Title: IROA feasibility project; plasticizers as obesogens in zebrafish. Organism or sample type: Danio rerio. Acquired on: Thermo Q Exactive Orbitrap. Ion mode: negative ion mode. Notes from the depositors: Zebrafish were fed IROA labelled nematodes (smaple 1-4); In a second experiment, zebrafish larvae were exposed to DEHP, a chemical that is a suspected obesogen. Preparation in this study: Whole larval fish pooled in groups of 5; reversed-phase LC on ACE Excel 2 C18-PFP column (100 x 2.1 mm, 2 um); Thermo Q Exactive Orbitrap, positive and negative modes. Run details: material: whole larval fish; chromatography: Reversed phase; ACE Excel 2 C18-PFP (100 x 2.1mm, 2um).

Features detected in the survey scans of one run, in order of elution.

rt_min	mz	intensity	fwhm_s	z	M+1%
1.83	89.075	1.7e5	1	-	-
1.83	136.007	5.4e4	3	-	-
1.83	93.008	3.7e4	34	-	-
1.83	442.975	2.7e4	1	-	-
1.83	88.899	1.3e5	7	-	-
1.84	365.067	1.1e5	3	-	-
1.84	92.007	7.6e4	18	-	-
1.84	241.004	6.4e4	4	-	-
1.84	436.958	6.0e4	5	-	-
1.84	348.980	5.1e4	4	-	-
1.84	308.013	3.1e4	2	-	-
1.85	414.978	1.7e5	4	-	-
1.85	191.020	1.6e5	4	-	-
1.85	455.017	5.6e4	3	-	-
1.85	235.999	2.9e4	2	-	-
1.85	89.075	1.9e5	2	-	-
1.85	134.036	1.9e5	3	-	-
1.85	324.982	1.6e5	4	-	-
1.85	196.756	1.2e5	2	-	-
1.85	88.901	1.2e5	2	-	-
1.85	420.993	7.4e4	4	-	-
1.85	523.029	5.5e4	3	-	-
1.85	529.047	3.7e4	3	-	-
1.85	296.965	3.6e4	2	-	-
1.85	135.012	3.1e4	3	-	-
1.85	419.074	2.9e4	1	-	-
1.85	89.042	1.1e5	4	-	-
1.85	337.011	5.7e4	4	-	-
1.85	416.065	4.9e4	2	-	-
1.86	196.747	1.2e5	3	-	-
1.86	222.039	5.4e4	5	-	-
1.86	224.035	4.8e4	4	-	-
1.86	827.254	4.0e4	4	-	-
1.86	340.953	3.9e4	3	-	-
1.86	439.004	3.4e4	1	-	-
1.86	223.036	1.9e5	5	-	-
1.86	433.034	1.3e5	3	-	-
1.86	439.049	1.2e5	3	-	-
1.86	100.988	8.9e4	5	-	-
1.86	254.999	7.6e4	4	-	-
1.86	330.952	4.5e4	3	-	-
1.86	115.022	4.2e4	3	-	-
1.86	631.080	3.9e4	2	-	-
1.86	637.100	3.8e4	2	-	-
1.86	461.032	2.6e4	1	-	-
1.87	287.010	1.2e5	4	-	-
1.87	330.999	1.0e5	5	-	-
1.87	301.012	9.3e4	5	-	-
1.87	302.974	3.2e4	1	-	-
1.87	152.047	2.9e4	3	-	-
1.87	219.893	2.8e4	2	-	-
1.87	88.966	1.6e5	2	-	-
1.87	89.024	8.0e4	111	-	-
1.87	258.967	4.6e4	4	-	-
1.88	185.009	8.5e4	4	-	-
1.88	293.015	1.1e5	3	1	21
1.89	89.075	1.5e5	1	-	-
1.89	234.096	5.8e4	4	-	-
1.89	174.041	1.7e5	4	1	8
1.89	328.992	3.8e4	6	-	-
1.90	242.114	1.1e5	4	-	-
1.90	184.970	2.4e4	1	-	-
1.90	204.051	3.9e4	4	-	-
1.91	89.010	1.7e5	11	-	-
1.91	100.988	7.5e4	2	-	-
1.91	160.842	2.5e4	3	-	-
1.93	116.035	1.2e5	4	-	-
1.93	88.899	1.3e5	2	-	-
1.94	89.010	1.6e5	3	-	-
1.95	173.046	1.4e5	3	1	10
1.95	247.093	5.9e4	4	-	-
1.95	136.007	1.1e5	4	-	-
1.95	379.129	2.7e4	3	-	-
1.96	298.916	4.3e4	8	-	-
1.96	89.076	1.2e5	2	-	-
1.97	89.075	1.5e5	1	-	-
1.97	210.972	2.5e4	2	-	-
1.98	88.901	9.0e4	2	-	-
1.98	100.988	7.4e4	6	-	-
1.98	501.131	2.9e4	3	-	-
1.98	137.035	4.9e4	4	-	-
1.98	231.978	3.7e4	5	-	-
1.98	88.965	1.6e5	4	-	-
1.98	363.035	1.2e5	4	-	-
1.98	115.015	2.8e4	3	-	-
1.99	137.047	8.9e4	4	-	-
1.99	247.008	6.4e4	3	-	-
1.99	271.031	4.5e4	3	-	-
1.99	92.025	2.6e4	5	-	-
1.99	89.075	1.2e5	2	-	-
1.99	136.028	6.5e4	4	-	-
1.99	271.006	5.5e4	4	-	-
2.00	264.989	2.5e4	3	-	-
2.00	171.008	5.4e4	3	-	-
2.00	332.976	2.9e4	3	-	-
2.02	133.014	1.0e5	6	-	-
2.02	182.991	5.8e4	3	-	-
2.02	149.009	3.2e4	6	-	-
2.02	139.001	2.6e4	2	-	-
2.02	158.993	1.0e5	3	-	-
2.02	73.029	7.7e4	4	-	-
2.02	99.008	5.5e4	4	-	-
2.02	228.996	4.7e4	3	-	-
2.02	142.998	3.5e4	3	-	-
2.02	145.014	2.7e4	3	-	-
2.03	272.986	5.9e4	3	-	-
2.03	244.961	3.4e4	3	-	-
2.03	88.901	8.1e4	2	-	-
2.05	89.010	1.6e5	6	-	-
2.05	89.075	1.7e5	3	-	-
2.06	88.899	1.4e5	2	-	-
2.06	89.077	4.5e4	2	-	-
2.07	100.988	6.3e4	2	-	-
2.09	150.962	3.0e4	25	-	-
2.10	100.988	8.0e4	11	-	-
2.10	88.902	7.3e4	2	-	-
2.11	352.931	2.5e4	3	-	-
2.11	89.075	1.7e5	3	-	-
2.12	88.899	1.5e5	2	-	-
2.12	89.077	6.3e4	2	-	-
2.13	246.944	2.9e4	6	-	-
2.13	235.045	3.6e4	5	-	-
2.14	230.975	2.4e4	3	-	-
2.15	88.965	1.8e5	14	-	-
2.15	156.962	2.6e4	19	-	-
2.16	188.056	4.6e4	4	-	-
2.18	198.894	2.4e4	1	-	-
2.19	130.051	3.2e4	4	-	-
2.20	89.074	1.9e5	1	-	-
2.20	88.902	6.7e4	2	-	-
2.20	248.960	2.7e4	15	-	-
2.20	147.030	1.7e5	3	1	4
2.20	88.899	1.6e5	2	-	-
2.21	89.076	8.8e4	2	-	-
2.21	194.032	5.1e4	4	-	-
2.21	328.032	2.5e4	2	-	-
2.22	284.027	2.7e4	4	-	-
2.23	198.074	1.0e5	4	-	-
2.23	260.046	8.1e4	4	-	-
2.24	162.839	2.7e4	4	-	-
2.24	89.074	1.3e5	2	-	-
2.24	189.020	8.5e4	4	-	-
2.24	120.029	8.3e4	3	-	-
2.24	233.010	7.9e4	3	-	-
2.24	230.114	4.6e4	4	-	-
2.24	103.022	3.0e4	3	-	-
2.24	111.020	2.8e4	5	-	-
2.25	204.986	3.4e4	3	-	-
2.25	143.014	3.3e4	4	-	-
2.25	160.842	2.6e4	4	-	-
2.25	88.901	9.7e4	2	-	-
2.25	76.039	6.3e4	3	-	-
2.25	123.037	2.7e4	3	-	-
2.26	73.029	2.7e4	3	-	-
2.26	100.988	6.5e4	1	-	-
2.26	211.002	3.6e4	3	-	-
2.26	413.022	2.5e4	3	-	-
2.28	103.040	1.3e5	4	-	-
2.29	98.024	2.7e4	16	-	-
2.29	89.076	1.5e5	2	-	-
2.29	88.902	5.3e4	2	-	-
2.29	100.988	7.5e4	5	-	-
2.30	88.965	1.5e5	18	-	-
2.31	196.062	1.2e5	4	-	-
2.33	89.074	1.5e5	2	-	-
2.33	88.899	1.4e5	5	-	-
2.33	156.962	2.7e4	8	-	-
2.34	89.077	6.3e4	2	-	-
2.34	256.902	2.4e4	6	-	-
2.36	248.960	3.6e4	34	-	-
2.37	224.963	4.0e4	18	-	-
2.39	304.914	3.5e4	16	-	-
2.41	88.899	1.4e5	1	-	-
2.42	100.985	2.5e4	5	-	-
2.43	297.086	1.3e5	4	-	-
2.44	241.021	4.7e4	4	-	-
2.44	219.013	2.7e4	3	-	-
2.45	88.966	1.6e5	2	-	-
2.46	89.075	1.9e5	1	-	-
2.46	150.018	2.9e4	4	-	-
2.46	88.899	1.7e5	1	-	-
2.46	374.912	2.6e4	18	-	-
2.47	100.988	8.3e4	16	-	-
2.49	166.924	3.2e4	66	-	-
2.50	330.061	5.3e4	4	-	-
2.50	117.019	3.3e4	5	-	-
2.50	89.075	1.6e5	1	-	-
2.50	140.150	6.6e4	4	-	-
2.50	208.138	2.6e4	3	-	-
2.51	270.107	2.6e4	3	-	-
2.53	198.074	1.2e5	4	-	-
2.53	284.024	2.4e4	2	-	-
2.53	222.936	3.0e4	8	-	-
2.54	260.046	9.4e4	4	1	7
2.54	266.065	5.8e4	5	-	-
2.54	136.107	1.6e5	4	-	-
2.54	204.095	7.0e4	4	-	-
2.55	88.901	8.3e4	1	-	-
2.55	328.032	2.9e4	4	-	-
2.55	119.947	2.5e4	4	-	-
2.55	517.124	3.9e4	5	1	34
2.56	346.056	1.2e5	4	-	-
2.56	436.051	2.6e4	3	-	-
2.58	89.075	1.3e5	4	-	-
2.65	100.988	8.8e4	3	-	-
2.66	88.899	1.3e5	1	-	-
2.67	256.902	2.7e4	1	-	-
2.68	374.911	2.8e4	4	-	-
2.69	88.965	1.5e5	11	-	-
2.71	89.010	1.7e5	26	-	-
2.71	188.913	7.1e4	253	-	-
2.71	88.899	1.5e5	2	-	-
2.72	89.075	1.9e5	2	-	-
2.72	88.902	1.1e5	2	-	-
2.72	245.114	2.5e4	4	-	-
2.75	89.074	1.4e5	2	-	-
2.76	259.875	4.0e4	3	-	-
2.76	298.916	3.7e4	10	-	-
2.77	311.050	5.5e4	4	-	-
2.77	341.040	2.4e4	3	-	-
2.77	100.988	8.4e4	12	-	-
2.77	204.980	7.2e4	193	-	-
2.77	357.054	3.3e4	3	-	-
2.78	246.944	3.0e4	2	-	-
2.78	100.985	2.7e4	6	-	-
2.78	111.019	5.7e4	4	-	-
2.79	144.923	2.6e4	62	-	-
2.79	89.076	5.4e4	5	-	-
2.79	305.063	4.7e4	4	-	-
2.79	118.992	3.0e4	12	-	-
2.79	203.983	2.4e4	1	-	-
2.80	89.075	1.4e5	1	-	-
2.84	89.074	1.1e5	2	-	-
2.84	88.899	1.0e5	2	-	-
2.85	156.962	2.5e4	23	-	-
2.85	89.010	1.8e5	22	-	-
2.87	89.075	1.3e5	2	-	-
2.89	100.988	6.6e4	1	-	-
2.90	303.084	4.3e4	5	-	-
2.90	89.077	5.7e4	3	-	-
2.92	137.036	1.8e5	4	1	7
2.92	161.045	8.2e4	5	-	-
2.94	88.965	1.7e5	3	-	-
2.94	100.988	7.3e4	3	-	-
2.95	208.917	2.6e4	2	-	-
2.96	89.075	1.3e5	1	-	-
2.96	100.988	8.2e4	4	-	-
2.96	88.901	7.7e4	4	-	-
2.98	331.045	2.7e4	3	-	-
2.99	88.966	1.8e5	3	-	-
3.00	259.876	3.1e4	8	-	-
3.00	219.893	2.5e4	3	-	-
3.01	328.907	3.1e4	16	-	-
3.03	92.007	6.9e4	70	-	-
3.04	346.056	5.3e4	5	-	-
3.05	100.988	7.8e4	6	-	-
3.06	144.975	3.2e4	20	-	-
3.07	340.936	2.7e4	5	-	-
3.07	88.899	1.9e5	2	-	-
3.07	88.965	1.6e5	5	-	-
3.07	89.077	6.8e4	2	-	-
3.13	88.965	1.6e5	4	-	-
3.13	144.945	2.5e4	2	-	-
3.13	203.019	8.8e4	4	-	-
3.13	88.899	1.7e5	1	-	-
3.14	235.045	2.7e4	4	-	-
3.15	100.988	7.7e4	2	-	-
3.15	321.048	1.1e5	5	1	12
3.17	118.987	5.1e4	235	-	-
3.18	100.985	2.7e4	2	-	-
3.18	404.178	2.7e4	4	-	-
3.18	88.902	1.1e5	1	-	-
3.19	167.021	6.7e4	4	-	-
3.19	236.079	5.2e4	5	-	-
3.19	88.899	1.8e5	2	-	-
3.19	197.031	1.3e5	5	1	6
3.19	238.094	2.6e4	4	-	-
3.19	194.068	7.0e4	4	-	-
3.19	154.025	3.2e4	4	-	-
3.20	89.077	5.5e4	3	-	-
3.20	160.842	3.4e4	6	-	-
3.20	231.978	2.7e4	13	-	-
3.21	210.972	2.8e4	4	-	-
3.21	298.070	5.8e4	5	-	-
3.22	89.010	1.6e5	4	-	-
3.22	432.041	1.4e5	5	1	18
3.22	448.006	6.4e4	5	-	-
3.22	454.020	5.2e4	5	-	-
3.22	298.916	4.7e4	9	-	-
3.23	156.962	2.6e4	3	-	-
3.23	240.051	7.8e4	4	-	-
3.23	404.014	4.5e4	5	1	20
3.24	88.966	1.7e5	2	-	-
3.25	162.839	2.8e4	6	-	-
3.25	89.010	1.8e5	8	-	-
3.25	238.878	2.8e4	2	-	-
3.27	88.902	5.5e4	2	-	-
3.28	88.965	1.6e5	4	-	-
3.28	88.899	1.4e5	2	-	-
3.29	89.077	5.2e4	1	-	-
3.31	208.917	2.6e4	5	-	-
3.33	88.899	1.7e5	1	-	-
3.33	328.045	2.7e4	2	-	-
3.35	89.076	1.0e5	1	-	-
3.35	88.901	9.4e4	2	-	-
3.35	362.050	9.7e4	5	1	17
3.37	130.051	4.2e4	5	-	-
3.38	88.901	1.1e5	1	-	-
3.38	89.076	1.3e5	1	-	-
3.40	119.947	3.3e4	6	-	-
3.40	298.063	3.2e4	5	-	-
3.41	132.995	1.2e5	5	-	-
3.41	242.067	5.8e4	4	-	-
3.41	254.073	1.5e5	5	1	4
3.41	292.044	6.4e4	4	-	-
3.41	389.143	6.4e4	3	1	12
3.41	383.123	6.1e4	3	-	-
3.41	238.025	4.8e4	4	-	-
3.41	244.045	3.0e4	3	-	-
3.41	88.899	1.7e5	3	-	-
3.41	100.988	9.1e4	20	-	-
3.41	131.998	3.1e4	4	-	-
3.41	265.044	2.6e4	2	-	-
3.42	310.025	7.7e4	5	1	10
3.42	148.954	6.0e4	8	-	-
3.42	89.077	5.8e4	3	-	-
3.42	354.015	3.8e4	4	-	-
3.42	210.972	5.8e4	6	-	-
3.42	212.967	2.6e4	7	-	-
3.42	316.042	7.2e4	5	-	-
3.43	360.033	3.1e4	5	-	-
3.43	221.941	3.9e4	9	-	-
3.44	89.010	1.7e5	6	-	-
3.45	129.019	1.8e5	5	-	-
3.47	121.030	4.7e4	43	-	-
3.48	328.907	3.3e4	2	-	-
3.48	88.902	7.4e4	2	-	-
3.50	88.965	1.7e5	19	-	-
3.51	418.904	1.1e5	250	-	-
3.51	88.901	8.8e4	1	-	-
3.51	517.124	5.0e4	5	-	-
3.53	89.010	1.7e5	3	-	-
3.53	100.988	7.8e4	9	-	-
3.54	89.077	6.3e4	2	-	-
3.55	160.917	2.5e4	1	-	-
3.55	259.876	3.5e4	5	-	-
3.58	89.010	1.6e5	5	-	-
3.59	88.899	1.7e5	4	-	-
3.59	89.074	1.9e5	2	-	-
3.59	268.032	4.1e4	5	-	-
3.60	179.045	5.3e4	5	-	-
3.60	246.024	6.0e4	4	-	-
3.60	322.898	5.4e4	217	-	-
3.60	224.042	3.2e4	4	-	-
3.60	314.037	1.3e5	5	-	-
3.60	269.039	2.5e4	3	-	-
3.61	307.995	2.6e4	3	-	-
3.62	127.040	2.8e4	4	-	-
3.63	145.051	1.5e5	5	-	-
3.63	87.008	6.5e4	135	-	-
3.64	88.901	9.4e4	2	-	-
3.64	100.988	6.9e4	2	-	-
3.64	321.048	2.7e4	4	-	-
3.66	89.009	1.8e5	14	-	-
3.69	100.988	8.3e4	12	-	-
3.70	88.901	9.1e4	2	-	-
3.72	198.894	2.5e4	4	-	-
3.72	89.024	6.6e4	9	-	-
3.73	198.936	1.4e5	370	-	-
3.73	130.014	3.0e4	3	-	-
3.75	88.899	1.3e5	2	-	-
3.75	89.075	1.8e5	2	-	-
3.76	88.967	8.0e4	1	-	-
3.76	172.940	1.9e5	281	-	-
3.77	224.963	4.0e4	28	-	-
3.79	88.901	8.1e4	1	-	-
3.81	88.899	1.2e5	1	-	-
3.81	89.074	1.5e5	1	-	-
3.81	178.957	2.9e4	8	-	-
3.82	89.076	1.0e5	1	-	-
3.82	88.901	9.8e4	1	-	-
3.83	230.114	3.4e4	5	-	-
3.83	427.042	3.5e4	4	-	-
3.84	89.076	1.1e5	1	-	-
3.84	337.046	3.5e4	6	-	-
3.86	405.061	4.1e4	5	-	-
3.88	88.965	1.7e5	14	-	-
3.88	100.988	8.3e4	1	-	-
3.89	92.007	6.9e4	54	-	-
3.89	88.902	8.9e4	1	-	-
3.90	100.988	6.6e4	1	-	-
3.90	88.899	1.9e5	2	-	-
3.91	202.970	4.1e4	245	-	-
3.91	150.962	3.2e4	51	-	-
3.92	312.942	1.9e5	262	-	-
3.92	328.907	3.0e4	8	-	-
3.93	89.076	9.1e4	2	-	-
3.93	89.075	1.3e5	2	-	-
3.93	202.120	2.8e4	4	-	-
3.98	89.075	1.5e5	1	-	-
